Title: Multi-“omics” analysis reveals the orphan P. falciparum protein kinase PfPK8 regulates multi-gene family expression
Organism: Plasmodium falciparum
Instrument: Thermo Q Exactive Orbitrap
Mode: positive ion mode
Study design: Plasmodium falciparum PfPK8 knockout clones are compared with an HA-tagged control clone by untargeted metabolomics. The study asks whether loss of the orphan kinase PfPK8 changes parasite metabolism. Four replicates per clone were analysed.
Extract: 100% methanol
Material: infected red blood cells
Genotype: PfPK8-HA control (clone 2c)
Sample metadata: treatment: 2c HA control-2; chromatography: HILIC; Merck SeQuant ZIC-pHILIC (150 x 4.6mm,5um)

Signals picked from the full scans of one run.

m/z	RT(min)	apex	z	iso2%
480.345	4.75	2.3e6	-	-
663.118	4.75	1.6e6	-	-
496.340	4.77	6.7e6	1	-
466.329	4.78	3.1e6	1	-
679.511	4.80	3.7e7	1	10
453.845	4.80	4.2e6	-	-
636.335	4.80	3.6e6	1	-
599.400	4.80	3.3e6	-	-
413.288	4.80	2.8e6	2	-
526.373	4.80	1.8e6	2	-
482.360	4.80	1.7e6	-	-
412.797	4.80	1.5e6	-	-
340.259	4.81	8.2e7	2	-
453.343	4.81	5.0e7	1	3
373.233	4.81	4.1e7	1	4
530.282	4.81	1.0e7	1	-
476.250	4.81	8.8e6	1	-
470.370	4.81	7.6e6	1	-
372.249	4.81	7.4e6	-	-
696.537	4.81	3.8e6	1	-
276.728	4.81	2.1e6	-	-
300.203	4.81	2.1e6	-	-
485.332	4.81	2.0e6	-	-
358.233	4.81	1.8e6	-	-
500.271	4.81	1.5e6	-	-
356.254	4.81	1.4e6	-	-
371.265	4.83	4.1e6	1	-
299.220	4.83	2.5e6	-	-
243.170	4.83	2.0e6	-	-
549.748	4.83	1.5e6	-	-
339.251	4.83	1.3e6	-	-
227.175	4.87	6.1e6	1	-
259.165	4.89	5.3e6	-	-
87.400	4.89	2.8e6	-	-
360.319	4.97	3.0e6	-	-
608.524	4.97	1.4e6	-	-
414.234	4.98	1.6e6	-	-
247.166	4.98	1.6e6	-	-
611.544	4.98	1.6e6	-	-
586.541	4.98	1.4e6	-	-
788.615	5.01	8.3e7	-	-
376.342	5.01	2.5e7	1	-
348.311	5.01	2.5e7	1	4
331.284	5.01	1.9e7	1	4
338.341	5.01	1.7e7	1	-
282.279	5.01	1.4e7	1	-
359.315	5.01	1.3e7	-	-
790.623	5.01	1.2e7	-	-
612.556	5.01	1.2e7	1	-
638.571	5.01	9.8e6	1	-
212.095	5.01	7.0e6	1	-
640.586	5.01	6.0e6	-	-
313.273	5.01	4.9e6	1	-
87.624	5.01	4.6e6	-	-
256.263	5.01	4.3e6	-	-
284.295	5.01	4.3e6	1	-
634.540	5.01	3.8e6	1	-
760.730	5.01	3.3e6	1	-
87.400	5.01	3.3e6	-	-
341.305	5.01	3.2e6	-	-
776.611	5.01	3.0e6	-	-
660.556	5.01	2.5e6	-	-
87.735	5.01	2.2e6	-	-
760.470	5.01	2.1e6	-	-
87.176	5.01	1.6e6	-	-
87.511	5.01	1.5e6	-	-
662.570	5.01	1.4e6	1	-
636.556	5.03	4.8e6	1	-
641.590	5.09	2.0e6	-	-
610.540	5.10	3.2e6	-	-
145.097	5.12	1.5e6	-	-
128.070	5.14	2.0e6	-	-
118.086	5.26	2.0e6	-	-
614.566	5.26	1.3e6	-	-
87.735	5.34	1.7e6	-	-
343.197	5.39	1.7e6	-	-
87.400	5.65	1.9e6	-	-
87.735	5.78	1.5e6	-	-
87.400	6.05	1.4e6	-	-
87.735	6.05	1.3e6	-	-
87.624	6.19	2.7e6	-	-
417.198	6.41	2.2e6	1	-
872.769	6.62	1.6e6	1	-
900.799	6.62	1.3e6	-	-
876.800	6.63	2.1e6	-	-
874.784	6.63	1.9e6	1	-
898.784	6.63	1.4e6	1	-
790.557	7.22	1.5e6	1	-
813.684	7.65	1.4e7	1	-
815.698	7.65	1.0e7	1	14
787.668	7.65	3.9e6	1	11
811.668	7.65	2.6e6	1	-
401.264	7.67	3.1e6	-	-
215.175	7.67	3.1e6	1	-
785.653	7.67	1.7e6	1	-
731.606	7.72	3.4e6	1	-
703.574	7.73	3.3e7	1	13
243.170	7.73	5.2e6	1	-
675.543	7.73	2.8e6	1	11
701.559	7.73	2.6e6	1	-
689.559	7.73	2.5e6	1	11
122.096	7.73	1.7e6	1	-
441.343	7.75	4.6e6	1	-
216.159	7.75	2.7e6	1	-
300.290	7.75	1.7e6	-	-
230.248	7.75	1.6e6	1	-
387.249	7.76	7.2e7	1	4
470.370	7.78	6.8e7	1	6
696.538	7.78	3.7e7	1	8
469.339	7.78	4.4e6	-	-
524.371	7.78	2.9e6	1	60
613.416	7.78	2.9e6	1	-
701.493	7.78	2.4e6	1	-
329.243	7.78	2.1e6	-	-
442.324	7.78	2.1e6	1	-
480.308	7.78	1.8e6	-	-
711.503	7.78	1.6e6	-	-
601.335	7.78	1.6e6	1	-
482.323	7.78	1.5e6	-	-
695.506	7.78	1.4e6	-	-
467.324	7.78	1.4e6	-	-
453.343	7.80	3.3e8	1	4
679.511	7.80	2.6e8	1	9
227.175	7.80	4.4e7	1	-
453.845	7.80	1.6e7	1	-
298.347	7.80	4.5e6	1	-
522.355	7.80	2.8e6	1	-
598.416	7.80	2.5e6	1	-
485.332	7.80	2.3e6	1	-
355.063	7.80	2.3e6	1	-
466.328	7.80	2.1e6	-	-
151.096	7.80	2.1e6	-	-
905.679	7.80	2.0e6	1	-
636.337	7.80	1.9e6	-	-
454.294	7.80	1.8e6	-	-
229.154	7.80	1.8e6	-	-
597.434	7.80	1.7e6	-	-
326.378	7.80	1.6e6	1	-
272.197	7.80	1.5e6	-	-
124.087	7.80	1.4e6	-	-
451.327	7.80	1.4e6	-	-
530.282	7.81	1.3e7	1	6
476.250	7.81	1.2e7	1	-
298.097	7.81	9.1e6	1	-
371.265	7.81	8.0e6	1	-
496.340	7.81	4.7e6	1	-
242.284	7.81	4.4e6	1	-
247.166	7.81	3.7e6	1	-
302.305	7.81	3.5e6	1	-
372.249	7.81	3.3e6	1	-
348.257	7.81	2.8e6	2	-
412.796	7.81	2.6e6	2	-
231.170	7.81	2.6e6	1	-
480.345	7.81	1.9e6	1	-
412.304	7.81	1.6e6	-	-
244.154	7.81	1.5e6	-	-
340.259	7.83	2.1e8	2	-
332.331	7.83	2.3e7	1	3
123.055	7.83	8.1e6	1	-
299.220	7.83	2.5e6	-	-
356.254	7.83	1.8e6	2	-
299.712	7.83	1.5e6	2	-
304.300	7.84	7.3e6	1	-
276.728	7.84	3.3e6	2	-
331.254	7.84	1.8e6	2	-
219.134	8.05	1.3e6	-	-
134.027	8.18	1.8e6	-	-
170.081	8.20	8.3e6	1	-
417.198	8.33	2.7e6	-	-
302.150	8.46	3.2e6	1	-
277.062	8.72	1.8e6	-	-
261.088	8.73	3.0e6	-	-
215.139	8.81	1.7e6	-	-
499.186	8.93	3.4e6	1	10
239.138	8.98	2.1e6	-	-
615.403	9.15	6.8e6	1	12
145.097	9.15	1.6e6	-	-
222.116	9.17	2.4e7	1	4
460.214	9.17	1.2e7	1	12
698.313	9.18	2.1e6	1	25
239.079	9.22	4.6e6	1	-
239.131	9.42	9.2e6	-	-
239.085	9.42	6.3e6	-	-
239.072	9.42	4.8e6	-	-
477.278	9.42	2.1e6	1	-
477.148	9.42	1.8e6	-	-
239.065	9.44	2.6e6	-	-
239.009	9.52	1.3e6	-	-
477.261	9.55	1.9e6	-	-
239.130	9.56	8.3e6	-	-
239.126	9.56	7.2e6	-	-
477.274	9.56	1.9e6	-	-
239.079	9.61	1.1e7	1	-
477.132	9.61	2.8e6	-	-
239.138	9.63	5.8e6	-	-
239.145	9.64	2.8e6	-	-
477.147	9.69	2.4e6	-	-
239.203	9.69	1.6e6	-	-
239.131	9.74	1.0e7	-	-
343.198	9.77	1.6e6	-	-
239.084	9.78	7.9e6	-	-
239.080	9.80	1.1e7	-	-
239.136	9.80	7.5e6	-	-
239.201	9.83	1.8e6	-	-
239.131	9.86	1.2e7	1	-
477.277	9.86	2.7e6	1	-
239.072	9.92	8.4e6	-	-
477.262	9.92	1.9e6	-	-
373.233	9.94	4.0e6	-	-
270.315	9.94	3.0e6	1	-
239.065	9.94	2.9e6	-	-
239.196	9.94	1.3e6	-	-
239.085	9.99	9.5e6	-	-
239.007	10.00	1.6e6	-	-
239.136	10.05	7.2e6	-	-
655.296	10.05	3.5e6	1	-
417.197	10.06	9.2e6	1	-
130.050	10.06	4.9e6	-	-
508.414	10.08	1.6e6	-	-
137.057	10.11	1.4e6	-	-
137.046	10.16	8.2e7	1	-
239.079	10.16	9.6e6	-	-
375.144	10.16	5.9e6	1	3
477.262	10.16	1.6e6	-	-
138.043	10.16	1.4e6	-	-
302.124	10.17	1.5e6	-	-
166.086	10.23	1.4e7	1	-
404.185	10.23	1.4e7	1	-
239.131	10.23	1.4e7	1	-
239.074	10.23	8.5e6	-	-
239.145	10.23	2.6e6	-	-
120.081	10.23	2.2e6	-	-
239.095	10.25	1.4e7	-	-
477.262	10.29	2.1e6	-	-
239.013	10.31	1.5e6	-	-
954.403	10.45	6.6e6	-	-
1112.801	10.45	1.4e6	1	-
477.276	10.46	3.8e6	-	-
239.059	10.48	3.0e6	-	-
99.092	10.48	2.4e6	-	-
477.317	10.48	1.3e6	-	-
477.262	10.49	4.2e6	-	-
1191.500	10.51	2.3e6	1	47
239.105	10.54	1.2e9	1	4
477.204	10.54	4.9e8	1	10
715.303	10.54	5.2e7	1	21
953.402	10.54	1.4e7	-	-
955.401	10.54	3.4e6	-	-
834.854	10.54	3.3e6	2	-
953.903	10.54	3.3e6	1	-
450.194	10.54	2.4e6	1	-
1072.452	10.54	2.3e6	2	-
119.299	10.54	1.5e6	-	-
425.206	10.55	1.6e6	-	-
834.352	10.58	3.4e6	1	-
239.200	10.60	2.5e6	-	-
239.073	10.62	6.6e6	-	-
239.014	10.63	1.4e6	-	-
239.084	10.66	9.3e6	-	-
477.147	10.66	2.8e6	-	-
975.383	10.69	1.7e6	-	-
737.285	10.74	2.8e6	1	19
342.169	10.74	1.5e6	-	-
370.200	10.75	2.6e7	1	4
499.187	10.75	2.7e6	1	15
238.115	10.75	1.7e6	2	-
261.088	10.80	4.0e6	1	-
277.062	10.82	2.0e6	1	11
261.144	10.82	1.9e6	1	-
132.102	10.85	6.8e7	1	-
400.182	10.85	1.3e6	1	-
269.088	10.87	6.1e6	1	1
137.046	10.87	5.7e6	1	-
318.166	10.87	2.5e6	-	-
86.096	10.90	2.9e6	-	-
384.187	10.91	9.4e6	1	4
440.250	10.91	4.6e6	1	6
204.123	10.98	1.4e6	-	-
162.076	11.08	1.5e6	-	-
212.095	11.23	1.8e7	-	-
118.086	11.24	5.0e6	1	-
86.096	11.24	2.8e6	-	-
263.196	11.26	1.4e6	1	-
154.084	11.26	1.4e6	1	-
132.102	11.28	5.9e7	1	-
187.108	11.39	4.8e7	1	1
217.118	11.46	2.7e7	1	1
230.248	11.48	2.8e6	1	-
150.058	11.51	2.5e7	1	-
205.097	11.58	1.3e7	1	-
188.071	11.58	4.3e6	1	-
133.032	11.58	3.0e6	1	-
227.079	11.58	1.6e6	1	-
213.098	11.88	7.4e6	1	1
244.093	11.88	3.7e6	1	2
227.114	11.89	3.4e6	1	1
253.129	12.06	2.6e6	-	-
152.057	12.27	1.4e7	1	-
149.023	12.31	1.5e6	-	-
130.086	12.35	4.3e7	1	-
247.058	12.40	2.1e6	1	-
255.101	12.41	3.8e6	1	5
118.086	12.46	4.7e7	1	-
284.099	12.51	3.1e6	1	-
332.075	12.56	2.9e6	1	-
713.066	12.64	3.1e6	1	78
711.069	12.64	2.5e6	1	-
717.061	12.64	1.4e6	1	40
323.064	12.69	1.6e6	-	-
116.079	12.70	2.1e6	1	-
116.060	12.72	1.4e6	-	-
116.071	12.75	1.1e8	1	-
348.070	12.76	1.7e6	1	-
327.130	12.81	1.5e7	1	2
378.150	12.83	1.6e6	1	2
165.055	12.90	3.0e6	1	-
182.081	12.95	3.1e7	1	1
204.063	12.95	2.3e6	1	-
136.076	12.95	1.8e6	1	-
363.155	12.95	1.6e6	-	-
230.113	13.12	1.7e7	1	1
166.053	13.35	2.6e6	1	4
233.113	13.39	1.9e6	1	-
213.098	13.45	2.9e6	-	-
247.092	13.53	1.6e6	1	-
348.070	13.55	5.7e7	1	2
695.133	13.55	3.1e6	1	7
370.052	13.55	2.2e6	1	-
385.128	13.56	2.1e7	1	5
136.062	13.56	1.5e6	1	-
277.103	13.66	3.1e6	1	-
214.091	13.74	1.4e6	1	-
246.181	13.75	6.5e6	1	1
251.069	13.90	5.3e6	1	3
263.087	13.91	5.6e6	1	-
170.058	13.93	1.6e6	-	-
244.202	13.98	1.5e6	-	-
332.562	13.99	6.2e7	2	-
542.068	13.99	6.0e6	1	5
123.055	13.99	2.5e6	-	-
664.116	14.02	5.8e7	1	6
333.564	14.06	3.8e6	-	-
971.200	14.06	3.6e6	1	18
308.043	14.06	2.1e6	-	-
308.128	14.07	4.2e6	-	-
308.091	14.10	2.7e8	1	4
490.250	14.10	1.9e6	1	-
615.174	14.12	9.3e6	1	15
112.050	14.18	3.0e6	1	-
362.076	14.19	2.4e6	-	-
360.224	14.19	2.3e6	-	-
344.065	14.21	5.9e6	-	-
461.271	14.21	4.7e6	1	5
198.097	14.23	1.8e7	1	2
180.087	14.23	3.1e6	1	-
384.115	14.23	2.8e6	1	-
237.063	14.23	2.1e6	2	-
473.119	14.26	1.6e7	1	4
330.073	14.27	2.2e6	1	-
203.052	14.27	1.9e6	1	-
495.101	14.31	1.5e6	1	-
132.065	14.34	5.0e7	1	1
258.110	14.35	6.0e7	1	1
120.065	14.35	1.7e7	1	1
316.150	14.35	1.8e6	-	-
295.113	14.45	2.3e6	1	-
148.060	14.46	1.8e8	1	1
130.050	14.46	1.9e7	1	-
102.055	14.46	3.6e6	1	-
170.042	14.46	2.9e6	1	-
306.129	14.46	1.7e6	1	-
148.076	14.50	2.2e6	-	-
425.044	14.50	1.6e6	-	-
148.048	14.53	3.0e6	-	-
132.077	14.54	2.4e7	1	1
249.108	14.54	1.2e7	1	2
148.073	14.56	2.3e6	-	-
375.223	14.57	1.8e6	1	-
302.134	14.59	2.8e6	1	2
198.097	14.64	1.5e7	-	-
90.055	14.64	5.3e6	1	-
231.097	14.64	3.5e6	1	-
203.052	14.64	2.7e6	1	-
180.087	14.64	2.6e6	-	-
270.118	14.64	1.9e6	1	-
195.080	14.67	1.4e6	-	-
156.077	14.69	4.8e7	1	-
215.618	14.69	2.1e6	2	-
306.058	14.69	1.8e6	-	-
134.045	14.70	2.0e7	1	1
90.055	14.72	2.9e6	-	-
173.021	14.74	1.4e6	-	-
262.051	14.74	1.3e6	-	-
608.088	14.77	1.6e6	-	-
184.096	14.78	8.3e6	-	-
206.055	14.78	1.5e6	-	-
184.104	14.78	1.4e6	-	-
98.984	14.80	1.6e6	-	-
184.091	14.81	1.9e7	1	-
184.051	14.81	1.5e7	1	-
